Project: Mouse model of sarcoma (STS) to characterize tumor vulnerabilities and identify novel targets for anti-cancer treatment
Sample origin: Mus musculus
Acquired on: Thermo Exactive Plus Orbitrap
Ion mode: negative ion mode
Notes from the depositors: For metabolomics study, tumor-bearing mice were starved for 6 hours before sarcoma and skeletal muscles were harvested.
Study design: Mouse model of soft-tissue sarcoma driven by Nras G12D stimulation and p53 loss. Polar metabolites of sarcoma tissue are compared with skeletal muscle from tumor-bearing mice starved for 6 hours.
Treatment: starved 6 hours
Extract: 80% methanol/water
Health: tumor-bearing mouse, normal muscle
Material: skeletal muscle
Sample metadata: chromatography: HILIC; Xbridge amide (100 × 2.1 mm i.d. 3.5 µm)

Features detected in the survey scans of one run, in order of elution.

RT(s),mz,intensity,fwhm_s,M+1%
146,82.954,3.5e4,13,-
146,182.013,2.9e4,12,-
146,130.051,1.6e4,28,-
146,196.024,1.6e4,17,-
146,237.091,1.1e4,11,-
146,179.056,1.1e4,13,-
146,210.027,9.8e3,16,-
147,390.315,8.8e4,9,14
147,104.043,5.1e4,35,-
147,106.981,3.9e4,19,-
148,311.296,4.8e4,8,-
148,144.067,3.4e4,13,-
149,89.006,8.9e4,18,-
149,223.798,3.6e4,7,-
149,137.941,3.1e4,11,-
149,215.023,2.8e4,7,-
149,170.997,1.1e4,14,-
149,217.012,1.0e4,13,-
149,248.973,1.0e4,20,-
151,89.052,2.5e5,14,-
151,112.988,1.4e5,13,-
151,112.955,9.3e4,19,-
151,89.042,7.6e4,15,-
151,134.865,7.5e4,14,-
151,135.945,6.8e4,19,-
151,168.022,5.3e4,14,-
151,398.320,3.4e4,8,-
151,203.989,3.1e4,12,-
151,392.311,2.2e4,10,-
152,167.017,4.3e4,14,-
152,146.028,3.9e4,7,-
152,126.996,3.2e4,19,-
152,655.274,2.9e4,8,-
152,132.049,2.2e4,5,-
152,200.986,1.1e4,6,-
152,126.031,1.0e4,9,-
153,226.012,2.8e4,9,-
153,179.989,1.2e4,6,-
154,197.032,1.4e5,18,-
155,89.033,3.3e5,5,-
155,89.016,2.6e5,5,-
155,125.001,2.2e5,20,-
155,89.032,1.7e5,5,-
155,126.998,7.2e4,23,-
155,131.035,4.9e4,32,-
155,216.981,3.7e4,11,-
155,147.066,3.6e4,13,-
155,888.627,2.5e4,8,57
156,487.367,1.0e5,7,25
156,240.000,8.2e4,30,-
156,372.304,7.5e4,11,-
156,714.304,4.8e4,5,-
156,83.025,4.7e4,15,-
156,374.301,2.8e4,5,-
156,109.004,2.0e4,8,-
156,193.979,9.7e3,7,-
158,773.538,2.2e5,6,45
158,126.905,1.4e5,20,-
158,293.176,3.0e4,7,-
158,123.020,2.5e4,25,-
158,302.036,2.0e4,20,-
158,153.992,1.7e4,28,-
159,136.863,2.7e4,9,-
159,248.080,1.6e4,5,-
159,191.108,1.1e4,12,-
160,137.987,3.7e5,5,-
160,861.555,2.9e5,5,46
160,115.004,1.9e5,5,-
160,225.994,1.8e5,5,-
160,161.009,1.8e5,5,-
160,235.997,1.6e5,5,-
160,72.993,1.3e5,6,-
160,152.996,1.1e5,5,-
160,243.004,9.8e4,4,-
160,83.014,9.7e4,6,-
160,175.025,9.4e4,6,-
160,127.999,8.7e4,4,-
160,98.398,8.7e4,5,-
160,147.030,7.2e4,8,-
160,226.012,6.7e4,5,-
160,200.020,5.7e4,5,-
160,277.007,5.2e4,4,-
160,127.004,5.0e4,5,-
161,494.281,3.7e5,5,25
161,458.305,3.6e5,5,-
161,87.045,3.3e5,3,-
161,470.281,3.3e5,6,21
161,460.320,3.2e5,5,25
161,786.533,3.1e5,6,41
161,496.297,3.1e5,6,33
161,178.064,2.8e5,6,-
161,806.502,2.7e5,6,64
161,434.305,2.5e5,6,26
161,810.533,2.5e5,6,45
161,881.523,2.1e5,5,74
161,242.176,2.1e5,5,-
161,136.071,1.8e5,5,-
161,468.265,1.8e5,5,-
161,788.549,1.7e5,6,43
161,259.023,1.6e5,13,-
